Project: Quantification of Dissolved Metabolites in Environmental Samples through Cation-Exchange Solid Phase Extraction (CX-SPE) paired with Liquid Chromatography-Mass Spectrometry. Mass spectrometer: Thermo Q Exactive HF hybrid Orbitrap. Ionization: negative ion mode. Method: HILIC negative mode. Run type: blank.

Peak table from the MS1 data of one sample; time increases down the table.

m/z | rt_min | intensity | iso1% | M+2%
192.981 | 2.00 | 1.2e5 | - | -
149.076 | 2.02 | 3.5e5 | - | -
179.107 | 2.02 | 3.2e5 | - | -
182.046 | 2.02 | 2.0e5 | - | -
111.019 | 2.02 | 1.4e5 | - | -
108.045 | 2.02 | 8.4e4 | - | -
125.024 | 2.02 | 6.4e4 | - | -
314.050 | 2.03 | 2.2e5 | - | -
92.026 | 2.03 | 1.9e5 | - | -
225.092 | 2.03 | 1.6e5 | - | -
122.024 | 2.03 | 1.5e5 | - | -
275.166 | 2.03 | 1.3e5 | - | -
473.284 | 2.03 | 1.2e5 | - | -
88.039 | 2.03 | 1.2e5 | - | -
155.035 | 2.03 | 1.1e5 | - | -
210.070 | 2.03 | 8.9e4 | - | -
169.014 | 2.03 | 8.8e4 | - | -
85.040 | 2.03 | 8.8e4 | - | -
110.071 | 2.03 | 8.2e4 | - | -
199.734 | 2.05 | 4.0e5 | - | -
61.115 | 2.05 | 3.9e5 | - | -
149.024 | 2.05 | 3.8e5 | - | -
715.144 | 2.05 | 3.8e5 | 40 | -
237.077 | 2.05 | 3.5e5 | - | -
306.087 | 2.05 | 3.0e5 | - | -
117.034 | 2.05 | 1.6e5 | - | -
268.029 | 2.05 | 1.6e5 | - | -
227.698 | 2.05 | 1.4e5 | - | -
260.130 | 2.05 | 1.1e5 | - | -
61.010 | 2.05 | 9.9e4 | - | -
61.010 | 2.05 | 9.0e4 | - | -
141.091 | 2.05 | 7.9e4 | - | -
420.141 | 2.05 | 7.2e4 | - | -
107.036 | 2.06 | 3.5e5 | - | -
421.005 | 2.06 | 3.5e5 | - | -
271.134 | 2.06 | 2.1e5 | - | -
306.076 | 2.06 | 2.0e5 | - | -
237.023 | 2.06 | 1.7e5 | - | -
260.982 | 2.06 | 1.7e5 | - | -
388.051 | 2.06 | 1.7e5 | - | -
239.140 | 2.06 | 1.3e5 | - | -
190.051 | 2.06 | 1.1e5 | - | -
323.093 | 2.06 | 1.1e5 | - | -
202.051 | 2.06 | 1.1e5 | - | -
112.039 | 2.06 | 1.1e5 | - | -
257.049 | 2.06 | 1.0e5 | - | -
168.030 | 2.08 | 3.6e5 | - | -
172.040 | 2.08 | 1.6e5 | - | -
189.113 | 2.08 | 1.5e5 | - | -
224.002 | 2.08 | 1.5e5 | - | -
84.008 | 2.08 | 1.3e5 | - | -
282.990 | 2.08 | 1.2e5 | - | -
97.065 | 2.08 | 1.2e5 | - | -
220.098 | 2.08 | 1.1e5 | - | -
168.066 | 2.08 | 8.3e4 | - | -
132.867 | 2.08 | 7.2e4 | - | -
119.034 | 2.08 | 7.1e4 | - | -
179.034 | 2.09 | 3.1e5 | - | -
150.001 | 2.09 | 2.1e5 | - | -
206.163 | 2.09 | 1.3e5 | - | -
542.717 | 2.09 | 1.3e5 | - | -
89.023 | 2.09 | 1.2e5 | - | -
112.998 | 2.09 | 8.6e4 | - | -
139.016 | 2.11 | 3.7e5 | - | -
258.045 | 2.11 | 2.3e5 | - | -
212.020 | 2.11 | 2.1e5 | - | -
271.044 | 2.11 | 2.0e5 | - | -
154.014 | 2.11 | 1.8e5 | - | -
123.067 | 2.11 | 1.5e5 | - | -
141.055 | 2.11 | 1.3e5 | - | -
178.087 | 2.11 | 1.3e5 | - | -
61.036 | 2.11 | 1.1e5 | - | -
193.018 | 2.12 | 2.8e5 | - | -
185.118 | 2.12 | 9.8e4 | - | -
188.986 | 2.12 | 8.8e4 | - | -
272.019 | 2.12 | 8.6e4 | - | -
223.061 | 2.12 | 7.7e4 | - | -
304.066 | 2.14 | 3.3e5 | - | -
172.991 | 2.14 | 3.2e5 | - | -
147.044 | 2.14 | 2.6e5 | - | -
181.025 | 2.14 | 2.6e5 | - | -
125.006 | 2.14 | 2.5e5 | - | -
214.081 | 2.14 | 2.0e5 | - | -
210.060 | 2.14 | 1.2e5 | - | -
217.018 | 2.14 | 1.1e5 | - | -
297.154 | 2.14 | 9.8e4 | - | -
173.061 | 2.14 | 9.7e4 | - | -
155.017 | 2.14 | 8.7e4 | - | -
279.088 | 2.14 | 6.9e4 | - | -
117.928 | 2.14 | 6.3e4 | - | -
228.034 | 2.15 | 3.0e5 | - | -
197.006 | 2.15 | 1.9e5 | - | -
229.063 | 2.15 | 1.0e5 | - | -
152.022 | 2.15 | 9.2e4 | - | -
79.029 | 2.15 | 8.8e4 | - | -
260.094 | 2.15 | 8.6e4 | - | -
196.007 | 2.17 | 3.5e5 | - | -
151.092 | 2.17 | 1.9e5 | - | -
214.145 | 2.17 | 1.8e5 | - | -
110.024 | 2.17 | 1.6e5 | - | -
